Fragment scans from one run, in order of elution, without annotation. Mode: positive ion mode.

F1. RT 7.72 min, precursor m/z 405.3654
(107.0685,13)
(109.1024,6)
(111.1181,7)
(125.1330,6)
(127.1471,8)
(133.0858,42)
(134.0857,11)
(135.1029,8)
(141.1599,12)
(151.0966,6)
(177.1128,14)
(181.9409,6)
(195.1221,100)
(211.2365,11)
(223.1483,7)
(228.9456,6)
(239.0358,6)
(256.2725,7)
(299.2976,6)
(339.2103,6)
(339.2920,12)
(361.3310,10)
(363.3143,7)
(391.3484,6)
(403.2553,9)
(405.3599,45)

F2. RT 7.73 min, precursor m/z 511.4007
(115.0733,20)
(117.0905,8)
(133.0879,16)
(157.1227,28)
(175.1314,14)
(206.1381,10)
(215.1615,16)
(233.1771,16)
(235.1635,8)
(262.2040,12)
(264.1909,10)
(273.2076,9)
(290.7264,15)
(291.2211,10)
(293.7013,10)
(357.7838,8)
(502.8757,100)
(503.3765,52)
(503.8767,17)
(504.8694,66)
(505.3640,51)
(505.8557,27)
(506.3605,21)
(508.3548,11)
(508.3964,11)
(508.6929,16)
(509.0067,9)
(509.3774,9)

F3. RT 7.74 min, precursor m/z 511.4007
(97.0609,10)
(115.0740,11)
(117.0910,14)
(133.0860,13)
(157.1216,60)
(177.1109,9)
(206.1381,13)
(215.1634,14)
(233.1760,11)
(235.1607,18)
(247.0436,9)
(251.1840,9)
(261.7054,13)
(262.2050,10)
(264.1824,14)
(273.2038,11)
(290.7237,12)
(291.2252,10)
(302.2071,9)
(319.7471,10)
(392.7475,9)
(502.8765,100)
(503.3783,57)
(503.8790,26)
(504.3729,12)
(504.8697,31)
(505.3543,33)
(505.8577,34)

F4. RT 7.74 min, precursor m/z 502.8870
(117.0903,31)
(157.1219,100)
(158.1266,17)
(171.1016,27)
(175.1320,50)
(193.1407,15)
(206.1406,67)
(215.1634,39)
(216.1675,21)
(227.1274,26)
(233.1775,92)
(235.1716,25)
(245.1392,17)
(262.1995,15)
(273.2059,24)
(290.7213,35)
(291.2217,46)
(291.7251,22)
(295.6965,14)
(313.2721,56)
(322.7221,16)
(331.2484,33)
(389.2893,31)
(429.2690,16)
(465.3780,15)
(467.3727,19)
(483.3738,22)
(499.3530,14)

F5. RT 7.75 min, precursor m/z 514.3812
(117.0933,12)
(157.1230,49)
(158.1242,16)
(177.1205,12)
(206.1398,25)
(215.1632,26)
(233.1804,15)
(262.2028,21)
(264.1773,15)
(273.2052,12)
(290.7212,28)
(291.2264,14)
(293.2037,14)
(313.2724,17)
(322.2188,16)
(371.2407,14)
(483.3655,17)
(502.8749,96)
(503.3774,85)
(503.8791,46)
(504.3858,22)
(504.8794,16)
(505.3520,100)
(505.8579,41)
(506.3536,16)
(511.3869,38)
(511.8901,41)
(512.3950,16)

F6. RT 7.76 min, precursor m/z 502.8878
(99.0809,12)
(115.0765,32)
(117.0912,35)
(157.1215,100)
(159.1320,14)
(175.1294,39)
(177.1180,12)
(206.1403,37)
(215.1649,47)
(233.1767,52)
(235.1601,19)
(245.1380,17)
(262.2069,24)
(262.7042,11)
(273.2071,20)
(290.7241,50)
(293.2010,15)
(309.2216,12)
(313.2694,13)
(320.2530,14)
(331.2447,21)
(371.2476,11)
(389.2939,18)
(405.3550,13)
(425.3212,11)
(429.2829,18)
(447.3333,24)
(483.3677,25)

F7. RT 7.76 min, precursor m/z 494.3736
(115.0750,29)
(117.0912,94)
(123.1129,13)
(133.0902,20)
(157.1228,100)
(158.1258,25)
(173.1178,15)
(173.1551,25)
(175.1326,65)
(176.1340,21)
(215.1630,22)
(216.1705,16)
(224.1667,14)
(233.1757,86)
(234.1709,15)
(262.1943,18)
(291.2133,71)
(349.2563,56)
(373.2132,22)
(373.7095,15)
(385.8041,15)
(465.3325,17)
(482.8594,25)
(483.3586,70)
(485.3395,22)
(485.8367,34)
(491.3734,40)
(491.8801,29)

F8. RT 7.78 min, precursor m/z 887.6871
(101.0953,6)
(115.0734,6)
(115.1111,32)
(117.0902,17)
(159.1392,11)
(173.1536,100)
(174.1585,9)
(175.1331,16)
(176.1357,5)
(189.1481,4)
(217.1743,5)
(231.1940,58)
(232.1972,11)
(233.1792,11)
(249.2054,9)
(272.1937,5)
(289.2347,21)
(290.2402,5)
(291.2161,8)
(347.2746,11)
(349.2581,5)
(359.2596,4)
(367.2651,7)
(405.3204,13)
(407.3043,8)
(425.3164,5)
(829.6172,6)
(883.6168,4)

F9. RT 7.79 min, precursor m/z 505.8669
(115.0746,20)
(117.0906,31)
(157.1215,100)
(158.1256,22)
(175.1348,12)
(177.1180,35)
(206.1391,63)
(215.1630,31)
(216.1658,12)
(233.1763,34)
(235.1582,22)
(261.7056,50)
(262.2066,18)
(273.2061,18)
(290.7242,16)
(291.2205,21)
(293.2045,27)
(293.7025,12)
(319.7421,18)
(331.2480,18)
(349.2602,15)
(372.2456,12)
(389.2901,17)
(403.2195,12)
(427.3385,21)
(502.8737,28)
(503.3727,43)
(503.8748,18)

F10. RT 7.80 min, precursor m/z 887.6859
(115.1111,22)
(117.0905,6)
(173.1540,100)
(174.1548,15)
(175.1317,11)
(231.1954,54)
(232.1989,12)
(233.1750,5)
(289.2367,14)
(290.2421,5)
(291.2142,5)
(347.2813,11)
(405.3194,6)
(407.3012,4)

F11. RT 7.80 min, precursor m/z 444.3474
(115.0744,18)
(115.1109,46)
(117.0912,69)
(118.0915,21)
(133.0867,11)
(145.1123,11)
(146.1079,10)
(147.1214,10)
(157.1222,17)
(173.1534,74)
(175.1327,100)
(176.1315,12)
(203.1647,17)
(204.1557,11)
(231.1531,13)
(231.1934,24)
(233.1749,69)
(234.1762,13)
(251.1866,16)
(263.1992,9)
(289.2316,12)
(291.2158,49)
(318.1907,9)
(349.2573,43)
(407.3042,27)
(408.3041,12)
(423.3500,10)
(425.3040,16)

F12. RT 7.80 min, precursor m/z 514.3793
(117.0898,26)
(157.1219,67)
(177.0894,13)
(206.1381,49)
(215.1626,23)
(227.1284,16)
(233.1739,20)
(235.1581,34)
(264.1801,25)
(290.7253,14)
(293.2018,21)
(331.2440,13)
(351.2429,13)
(389.2895,13)
(481.3468,37)
(483.3613,14)
(502.8756,85)
(503.3778,100)
(503.8770,27)
(504.3726,16)
(505.3541,100)
(505.8541,33)
(506.3558,44)
(506.8573,17)
(511.3896,43)
(511.8908,36)
(512.0175,16)
(512.3975,25)

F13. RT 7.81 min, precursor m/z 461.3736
(115.1118,23)
(117.0904,7)
(161.1298,8)
(173.1528,44)
(174.1583,15)
(175.1296,8)
(185.1312,9)
(214.1527,22)
(231.1965,22)
(232.1995,12)
(233.1746,11)
(243.1752,36)
(244.1631,17)
(269.7161,11)
(272.1953,30)
(289.2372,16)
(290.2363,11)
(298.7379,8)
(301.2143,14)
(359.2513,9)
(429.2869,7)
(447.2972,8)
(452.8510,100)
(453.3529,32)
(453.8484,13)
(455.3280,81)
(455.8258,31)
(456.3327,14)

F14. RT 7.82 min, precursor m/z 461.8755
(115.1119,24)
(117.0914,9)
(173.1534,47)
(175.1313,8)
(185.1318,9)
(203.1639,7)
(214.1553,35)
(231.1943,27)
(233.1748,8)
(243.1752,24)
(269.7159,9)
(272.1976,21)
(272.7013,7)
(289.2383,8)
(298.7393,16)
(301.2169,18)
(301.7194,12)
(347.2784,7)
(369.2633,7)
(383.3127,7)
(427.3086,7)
(429.2827,7)
(452.8494,50)
(453.3513,39)
(453.8553,15)
(455.3270,100)
(455.8289,35)
(456.3288,11)

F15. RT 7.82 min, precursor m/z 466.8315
(115.1106,49)
(117.0915,19)
(173.1523,91)
(174.1553,19)
(185.1339,31)
(197.1093,13)
(214.1566,84)
(231.1955,39)
(233.1758,12)
(243.1739,82)
(272.1966,59)
(272.6957,23)
(273.1932,16)
(301.2143,28)
(330.2426,24)
(330.7482,12)
(369.2595,19)
(427.3231,16)
(429.2866,15)
(447.2886,15)
(455.3278,88)
(455.8289,100)
(456.3288,25)
(456.8308,24)
(463.8393,96)
(464.3420,98)
(464.8431,45)
(465.3246,31)

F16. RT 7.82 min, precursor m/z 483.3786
(107.0848,26)
(125.0596,33)
(125.0944,49)
(133.0839,28)
(161.1172,28)
(193.0681,30)
(195.1212,32)
(203.1391,33)
(221.1445,32)
(227.1257,43)
(227.1532,28)
(239.1495,38)
(239.2312,33)
(267.1722,45)
(321.3477,28)
(337.0927,29)
(383.3216,28)
(384.3193,30)
(405.3621,35)
(413.7105,30)
(429.3022,29)
(435.3629,59)
(436.3877,29)
(438.3627,29)
(464.4065,25)
(480.3912,32)
(481.2385,28)
(481.3699,100)

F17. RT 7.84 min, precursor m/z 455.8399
(115.1114,52)
(116.1147,7)
(117.0910,40)
(173.1531,100)
(174.1567,16)
(175.1327,31)
(185.1344,28)
(214.1534,51)
(231.1942,41)
(232.1942,7)
(233.1744,32)
(234.1757,7)
(243.1752,33)
(269.7174,11)
(272.1960,18)
(289.2359,16)
(291.2138,13)
(347.2785,9)
(361.3313,14)
(371.2388,9)
(378.3582,9)
(405.3222,12)
(427.3035,9)
(429.2809,8)
(445.3073,8)
(452.8495,21)
(453.3513,18)
(453.8480,10)

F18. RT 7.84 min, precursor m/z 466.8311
(115.1117,36)
(117.0913,17)
(173.1528,55)
(174.1541,9)
(185.1345,16)
(214.1547,54)
(231.1943,23)
(232.2012,12)
(233.1729,12)
(243.1770,38)
(244.1734,10)
(272.1971,22)
(289.2380,13)
(301.2183,10)
(301.7202,12)
(330.2372,8)
(369.2606,7)
(384.3139,12)
(387.2772,7)
(429.2848,18)
(447.2899,8)
(455.3265,100)
(455.8298,80)
(456.3325,39)
(463.8380,44)
(464.3428,59)
(464.8437,34)

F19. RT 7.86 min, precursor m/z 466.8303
(115.1118,54)
(117.0900,12)
(173.1536,75)
(174.1574,14)
(185.1350,19)
(214.1549,60)
(231.1970,25)
(232.2014,9)
(243.1758,30)
(272.1967,20)
(272.6976,18)
(273.1660,10)
(301.2145,19)
(330.2375,8)
(369.2635,9)
(371.2385,13)
(383.3112,11)
(384.3188,10)
(427.3025,10)
(429.2811,14)
(455.3275,100)
(455.8304,70)
(456.3301,28)
(456.8265,12)
(463.8405,56)
(464.3431,70)
(464.8412,23)
(465.2730,12)

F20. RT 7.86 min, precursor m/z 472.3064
(105.0253,21)
(173.1527,51)
(174.1637,21)
(177.1221,22)
(189.0066,32)
(191.0222,32)
(199.1298,21)
(217.1424,62)
(223.1350,22)
(247.0482,38)
(249.0614,66)
(250.0610,34)
(265.1581,22)
(277.1493,25)
(278.9926,23)
(305.0927,82)
(308.1079,31)
(313.2679,22)
(319.2094,22)
(362.1457,22)
(365.1452,28)
(375.1493,22)
(412.7455,37)
(425.1793,45)
(455.3713,100)
(456.3719,36)
(457.3789,22)
(470.7964,32)

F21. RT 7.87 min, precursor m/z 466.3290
(115.1111,21)
(116.1152,10)
(117.0910,10)
(173.1531,65)
(174.1570,13)
(185.1330,21)
(214.1546,63)
(231.1958,15)
(243.1759,33)
(272.1961,38)
(272.6994,15)
(289.2368,9)
(301.2164,21)
(302.2200,9)
(330.2375,15)
(347.1717,7)
(369.2605,7)
(383.3105,18)
(384.3159,9)
(429.2836,10)
(447.2898,7)
(455.3277,100)
(455.8292,85)
(456.3303,38)
(463.3103,22)
(463.8392,46)
(464.2710,7)
(464.3394,49)

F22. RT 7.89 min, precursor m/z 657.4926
(115.0733,11)
(117.0903,39)
(118.0915,10)
(133.0856,16)
(159.1372,16)
(173.1561,12)
(175.1326,64)
(176.1346,12)
(177.1142,15)
(203.1249,10)
(221.1397,23)
(222.1424,10)
(233.1732,35)
(234.1761,14)
(264.2651,10)
(265.1682,18)
(298.7127,10)
(313.3091,22)
(349.2578,18)
(355.1974,10)
(357.3319,10)
(415.2473,13)
(444.3563,11)
(639.5054,100)
(640.5087,44)
(641.5027,15)
(655.3042,20)
(657.4833,22)

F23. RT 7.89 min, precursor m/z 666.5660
(127.1112,8)
(144.8226,7)
(145.1221,100)
(146.1242,16)
(164.1036,7)
(177.1111,8)
(186.1145,10)
(210.1178,7)
(217.1776,50)
(218.1876,11)
(221.1371,7)
(289.2360,19)
(290.2436,15)
(353.2628,12)
(361.2912,18)
(390.2900,8)
(421.8336,7)
(433.3451,10)
(505.4110,10)
(506.4259,8)
(524.3328,7)
(631.4423,8)
(634.8842,7)
(648.6418,7)
(649.5182,23)
(662.4334,8)
(663.4844,9)
(664.6971,8)

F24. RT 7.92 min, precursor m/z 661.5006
(102.0716,6)
(117.0920,9)
(133.0864,11)
(142.9362,5)
(145.1205,13)
(177.1120,6)
(178.1149,12)
(221.1363,12)
(233.1687,5)
(295.8504,6)
(309.1870,10)
(313.3077,9)
(347.8727,6)
(357.3377,7)
(358.3379,6)
(408.3094,7)
(415.2556,6)
(529.3754,5)
(552.4428,8)
(597.4847,6)
(617.5905,5)
(640.5015,18)
(641.5112,27)
(642.5193,5)
(643.5017,7)
(657.5380,45)
(658.5356,100)
(659.5387,20)

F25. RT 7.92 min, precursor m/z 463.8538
(115.1118,31)
(116.1146,6)
(117.0917,7)
(173.1528,56)
(174.1579,7)
(175.1327,6)
(185.1328,14)
(214.1549,38)
(231.1957,23)
(233.1738,7)
(243.1753,34)
(269.7172,5)
(272.1961,27)
(272.6976,12)
(289.2379,8)
(291.2147,5)
(301.2174,13)
(301.7185,5)
(330.2415,6)
(383.3094,7)
(452.8492,25)
(453.3521,14)
(453.8515,5)
(455.3259,100)
(455.8288,53)
(456.3313,14)
(456.8293,6)
(461.8690,5)

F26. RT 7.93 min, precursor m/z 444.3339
(115.0752,11)
(115.1118,39)
(117.0910,63)
(118.0929,6)
(166.1276,13)
(173.1184,9)
(173.1531,92)
(174.1482,12)
(175.1320,74)
(176.1354,19)
(203.1627,9)
(204.1536,6)
(231.1960,6)
(233.1730,100)
(233.7597,6)
(234.1781,8)
(289.2380,6)
(291.2162,42)
(292.2197,9)
(349.2581,14)
(350.2526,6)
(361.3236,11)
(367.2622,6)
(368.2748,6)
(407.2975,20)
(409.3304,6)
(425.3112,8)
(441.3513,13)

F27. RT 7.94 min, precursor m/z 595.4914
(112.0858,15)
(117.0910,27)
(133.0860,96)
(134.0882,11)
(141.1645,14)
(155.1768,15)
(177.1117,79)
(178.1130,23)
(195.1184,14)
(221.1380,50)
(222.1388,18)
(225.2598,26)
(233.1762,16)
(265.1635,39)
(266.1615,14)
(283.1700,15)
(313.3113,69)
(314.3142,14)
(327.2019,29)
(328.2032,13)
(353.2133,21)
(357.3365,37)
(358.3528,21)
(371.2270,100)
(372.2338,29)
(445.3906,13)
(502.8642,12)
(551.4498,20)

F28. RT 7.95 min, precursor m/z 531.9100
(99.0797,15)
(115.0749,14)
(117.0915,36)
(157.1217,100)
(159.1346,11)
(175.1314,22)
(193.1486,9)
(206.1361,28)
(213.1661,9)
(215.1642,36)
(233.1767,42)
(235.1617,10)
(262.2045,16)
(264.1791,18)
(290.7250,29)
(291.2231,21)
(293.1973,10)
(320.2515,10)
(322.2186,12)
(331.2484,16)
(348.7674,9)
(349.2730,15)
(351.2417,13)
(371.2397,10)
(465.3473,11)
(528.3647,9)
(529.2763,14)
(529.4073,82)

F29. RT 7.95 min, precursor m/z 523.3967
(115.0728,22)
(117.0910,81)
(133.0897,26)
(139.9146,16)
(157.1212,91)
(158.1230,31)
(159.1396,18)
(175.1326,86)
(177.1134,20)
(195.1529,21)
(215.1662,20)
(224.1729,17)
(225.2274,18)
(233.1736,45)
(262.1930,16)
(291.2187,48)
(349.2528,25)
(350.2553,18)
(407.3046,22)
(467.3527,19)
(507.4273,100)
(508.4278,43)
(509.4279,17)
(513.3757,17)
(516.1339,16)
(517.6526,16)
(521.3109,21)
(523.3997,22)

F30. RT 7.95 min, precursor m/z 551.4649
(111.1165,15)
(133.0867,100)
(134.0875,24)
(139.1490,17)
(140.1569,9)
(141.1614,14)
(157.1171,15)
(167.1792,11)
(177.1108,77)
(178.0890,9)
(179.1173,9)
(199.1295,10)
(221.1362,32)
(222.1425,14)
(225.2571,13)
(226.2700,10)
(265.1595,27)
(269.2841,14)
(283.1788,10)
(313.3061,36)
(314.3144,17)
(327.2007,47)
(327.2801,10)
(328.2006,16)
(357.3387,52)
(358.3383,13)
(427.3393,10)
(471.3538,10)

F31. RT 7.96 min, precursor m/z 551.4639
(117.0911,24)
(127.1471,9)
(133.0853,100)
(134.0878,14)
(155.1785,14)
(175.1114,7)
(177.1115,68)
(178.1163,13)
(195.1231,8)
(221.1382,36)
(225.2598,11)
(226.2609,8)
(239.1419,11)
(265.1613,8)
(269.2866,11)
(270.2834,13)
(283.1763,12)
(309.1961,7)
(313.3100,57)
(327.2009,60)
(357.3344,30)
(358.3419,15)
(380.2878,7)
(428.3385,9)
(463.3938,15)
(471.3646,7)
(507.4199,14)
(508.4242,12)

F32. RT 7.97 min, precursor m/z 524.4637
(117.0913,4)
(133.0855,9)
(177.1117,10)
(221.1374,5)
(283.1746,20)
(313.3097,7)
(357.3352,4)
(507.4253,100)
(508.4282,30)
(509.4277,5)

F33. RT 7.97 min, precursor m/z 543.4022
(99.0794,10)
(115.0745,12)
(157.1216,46)
(175.1311,7)
(206.1367,11)
(215.1636,21)
(233.1739,24)
(235.1593,14)
(264.1815,16)
(291.2189,13)
(293.2007,21)
(319.7443,10)
(320.2433,8)
(322.2219,10)
(331.2477,8)
(389.2896,8)
(461.2755,7)
(531.8962,84)
(532.3970,76)
(532.9012,22)
(533.3958,7)
(534.3745,44)
(534.8743,30)
(535.3747,13)
(540.4095,75)
(540.9128,100)
(541.4130,48)

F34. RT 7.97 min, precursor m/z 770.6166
(109.1020,21)
(131.0708,33)
(133.0871,34)
(135.0959,22)
(173.1518,51)
(177.1104,49)
(179.1279,21)
(185.1298,22)
(221.1368,43)
(231.1964,42)
(232.1301,25)
(245.1542,22)
(265.1611,57)
(269.7202,41)
(309.1953,28)
(313.3011,21)
(323.2106,21)
(339.3325,41)
(349.2591,22)
(383.3452,27)
(647.8031,23)
(753.5711,100)
(754.5765,52)
(766.5881,24)
(767.5854,29)
(768.0685,98)
(768.5688,55)
(769.0601,41)

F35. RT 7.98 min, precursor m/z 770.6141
(115.1082,19)
(133.0873,20)
(160.9858,20)
(173.1551,36)
(175.1321,40)
(177.1113,22)
(192.9638,23)
(221.1360,27)
(231.1966,23)
(249.2051,20)
(273.1971,19)
(349.2632,23)
(350.2906,19)
(384.3463,20)
(397.2513,28)
(421.8374,26)
(427.3532,20)
(448.0138,21)
(503.3116,20)
(596.5030,19)
(753.5732,73)
(754.5765,50)
(755.5939,45)
(758.0753,26)
(766.5945,30)
(768.0619,66)
(768.5715,100)
(769.0695,77)

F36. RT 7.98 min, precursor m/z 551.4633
(120.0134,20)
(125.1295,27)
(127.1465,17)
(133.0851,54)
(157.1209,18)
(177.1108,42)
(214.1483,20)
(225.2614,27)
(237.1427,19)
(239.1474,18)
(241.0562,18)
(247.2005,22)
(260.2019,22)
(269.2836,20)
(313.3065,56)
(314.3154,18)
(327.2043,36)
(328.2078,26)
(357.3353,22)
(427.3363,18)
(453.9924,18)
(463.3949,18)
(507.4212,100)
(508.4265,84)
(509.4438,26)
(538.0005,25)
(548.2727,21)
(549.3931,22)

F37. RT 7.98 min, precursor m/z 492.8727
(115.1105,51)
(117.0902,28)
(173.1526,75)
(175.1318,36)
(185.1339,17)
(214.1555,60)
(231.1930,43)
(232.1954,17)
(233.1748,46)
(241.2009,27)
(243.1741,42)
(269.7191,22)
(272.1977,51)
(272.6973,17)
(298.7378,20)
(301.7198,17)
(309.2287,16)
(330.2378,20)
(349.2601,20)
(365.2965,18)
(481.8688,100)
(482.3712,99)
(482.8752,30)
(484.3482,71)
(484.8491,85)
(485.3510,36)
(490.3806,41)
(490.8857,46)

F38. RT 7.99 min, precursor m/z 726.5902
(90.0621,14)
(97.1007,23)
(133.0849,24)
(141.0905,16)
(175.0962,14)
(177.1128,31)
(179.1252,14)
(214.1528,13)
(221.1383,23)
(231.2001,19)
(252.1577,14)
(277.2880,16)
(301.7165,14)
(327.0786,15)
(327.7550,14)
(337.1049,16)
(339.3308,19)
(353.2262,24)
(362.9768,13)
(365.1344,19)
(371.2325,18)
(397.2450,14)
(406.2148,14)
(459.2791,21)
(543.4558,13)
(709.5453,100)
(710.5495,43)
(711.5593,14)

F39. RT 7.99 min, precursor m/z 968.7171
(115.1109,11)
(173.1535,11)
(174.1585,7)
(175.1614,7)
(231.1974,7)
(289.2341,11)
(348.2820,8)
(529.2702,9)
(622.4341,8)
(659.4790,7)
(717.4910,7)
(911.6418,7)
(963.7416,24)
(964.6520,7)
(964.7399,100)
(965.7400,99)
(966.7276,10)
(966.7703,9)

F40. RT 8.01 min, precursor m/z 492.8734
(115.1112,42)
(117.0916,26)
(173.1540,70)
(174.1550,15)
(175.1321,11)
(214.1537,37)
(231.1952,38)
(233.1751,22)
(243.1756,29)
(255.1550,10)
(269.7190,15)
(272.1952,17)
(289.2363,12)
(291.2159,11)
(298.7396,11)
(301.2179,19)
(327.7603,13)
(330.2373,15)
(347.2802,14)
(481.8713,97)
(482.3724,86)
(482.8722,23)
(483.3755,12)
(484.3486,100)
(484.8489,54)
(485.3508,29)
(490.3839,31)
(490.8887,25)

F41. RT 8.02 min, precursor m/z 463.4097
(111.1183,9)
(115.1111,7)
(117.0895,5)
(127.1489,8)
(131.0709,6)
(133.0859,75)
(141.1653,5)
(151.0953,19)
(152.0990,7)
(155.1776,12)
(169.1932,9)
(173.1556,9)
(177.1111,49)
(183.2089,7)
(195.1222,13)
(221.1408,8)
(226.2666,5)
(231.1943,6)
(239.1479,100)
(240.1532,19)
(269.2821,19)
(313.3102,10)
(314.3084,6)
(315.3210,5)
(357.3418,10)
(419.3726,19)
(420.3713,15)
(460.3120,6)

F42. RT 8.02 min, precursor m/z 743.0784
(115.1117,49)
(117.0908,25)
(159.1370,6)
(173.1535,100)
(174.1577,12)
(175.1328,9)
(214.1541,6)
(231.1948,44)
(232.1977,8)
(233.1742,23)
(269.7187,26)
(270.2199,9)
(272.1960,7)
(289.2360,22)
(291.2159,9)
(298.7398,29)
(299.2408,8)
(301.2176,13)
(327.7607,27)
(328.2618,14)
(330.2367,9)
(347.2777,8)
(349.2563,7)
(356.7823,13)
(357.2835,6)
(385.8015,12)
(405.3214,7)
(414.8232,17)

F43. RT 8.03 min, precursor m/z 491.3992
(115.1112,20)
(117.0909,9)
(173.1534,45)
(174.1573,5)
(175.1326,7)
(185.1339,4)
(214.1547,21)
(231.1950,26)
(232.1951,5)
(233.1747,12)
(243.1754,22)
(251.1852,5)
(269.7187,13)
(272.1961,13)
(272.6979,7)
(289.2355,9)
(298.7389,10)
(301.2174,10)
(327.7585,4)
(330.2380,5)
(405.3202,8)
(481.8708,100)
(482.3723,62)
(482.8739,17)
(483.3750,6)
(484.3495,69)
(484.8496,36)
(485.3512,9)

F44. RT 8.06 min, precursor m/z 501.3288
(115.1124,31)
(160.9722,20)
(173.1522,22)
(175.1299,17)
(189.0042,19)
(191.0214,25)
(193.0173,23)
(209.0113,22)
(209.0306,24)
(211.0265,36)
(231.0512,25)
(231.1952,24)
(233.1717,27)
(247.0461,36)
(249.0633,34)
(251.0550,20)
(280.1828,25)
(305.0890,22)
(307.0997,21)
(309.2022,22)
(347.1369,37)
(363.1605,18)
(365.1477,36)
(412.2478,18)
(492.3342,100)
(492.8356,42)
(493.8380,22)
(499.8203,35)

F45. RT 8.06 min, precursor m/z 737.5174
(101.0972,5)
(115.0765,10)
(115.1116,26)
(116.1100,6)
(117.0904,84)
(118.0947,8)
(159.1373,5)
(173.1532,100)
(174.1534,10)
(175.1325,77)
(176.1370,5)
(203.1633,8)
(231.1951,39)
(232.1926,8)
(233.1744,75)
(234.1753,17)
(235.1859,5)
(261.2036,5)
(289.2357,10)
(291.2137,28)
(292.2159,7)
(293.2214,5)
(347.2759,5)
(349.2579,14)
(407.2995,13)
(425.3090,7)
(465.3417,5)
(657.4738,5)

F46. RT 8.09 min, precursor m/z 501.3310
(115.1118,41)
(173.1533,71)
(175.1340,35)
(191.0022,35)
(191.0244,44)
(209.0341,35)
(211.0215,38)
(231.1938,34)
(247.0466,82)
(251.0596,42)
(251.1612,35)
(280.1791,42)
(289.0969,35)
(289.1342,36)
(307.1057,71)
(309.2029,51)
(338.2253,47)
(365.1468,55)
(405.3135,30)
(425.1824,32)
(463.3654,44)
(481.2289,41)
(492.3316,99)
(492.8397,100)
(493.3362,38)
(493.8298,31)
(499.3717,31)
(499.8192,58)

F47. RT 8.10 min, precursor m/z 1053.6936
(967.6886,100)
(968.6908,39)
(969.6999,13)
(971.6985,4)

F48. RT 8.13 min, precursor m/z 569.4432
(99.0811,5)
(115.0736,5)
(117.0879,10)
(157.1222,30)
(159.1363,6)
(197.1174,6)
(206.1381,12)
(215.1603,12)
(233.1730,10)
(235.1720,6)
(264.1852,7)
(273.2036,11)
(290.7227,7)
(299.2211,5)
(299.2624,5)
(319.7441,18)
(331.2436,6)
(371.2383,5)
(372.2458,6)
(429.2852,6)
(493.4092,5)
(560.9153,100)
(561.4168,62)
(561.9170,25)
(562.4163,9)
(563.3986,27)
(563.8990,15)
(567.2790,8)

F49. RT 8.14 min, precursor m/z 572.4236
(157.1212,15)
(159.1357,6)
(175.1318,6)
(206.1393,7)
(215.1621,12)
(233.1804,10)
(235.1586,12)
(262.2036,6)
(268.2649,6)
(273.2047,6)
(291.2174,11)
(319.7455,9)
(371.2407,8)
(429.2809,9)
(493.4075,14)
(494.4099,6)
(553.3690,6)
(560.9166,31)
(561.4159,44)
(561.9218,21)
(563.3941,23)
(563.8984,15)
(564.3956,8)
(569.4312,59)
(569.9327,100)
(570.4321,27)

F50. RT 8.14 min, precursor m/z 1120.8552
(115.0756,66)
(117.0867,54)
(157.1255,100)
(158.1254,57)
(273.2073,100)
(309.2111,54)
(324.1833,60)
(331.2700,54)
(332.2426,57)
(333.2486,54)
(389.2908,86)
(456.2231,60)
(505.3592,60)
(520.3745,66)
(574.3994,57)
(617.3246,43)
(618.3270,49)
(871.6367,60)
(962.7603,91)
(967.6948,97)
(968.6530,66)
(968.7090,74)
(983.6431,49)
(1084.7179,54)
(1103.8290,43)
(1104.8142,60)
(1117.7677,54)
(1118.3497,54)

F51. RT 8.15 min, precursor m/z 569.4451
(115.0739,9)
(117.0902,9)
(157.1223,41)
(158.1244,6)
(159.1373,5)
(175.1345,11)
(215.1637,7)
(233.1767,12)
(250.2049,6)
(251.1832,6)
(261.7047,21)
(274.2038,5)
(290.7248,9)
(291.2198,9)
(293.2039,9)
(319.7447,5)
(322.2246,5)
(348.7718,7)
(429.2831,9)
(453.8399,5)
(487.3162,5)
(560.9183,100)
(561.4197,58)
(561.9226,25)
(563.3956,28)
(563.8989,23)
(564.3931,7)
(566.8995,5)

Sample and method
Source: Homo sapiens
Mass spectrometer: maXis
Material: skin swab
Dataset: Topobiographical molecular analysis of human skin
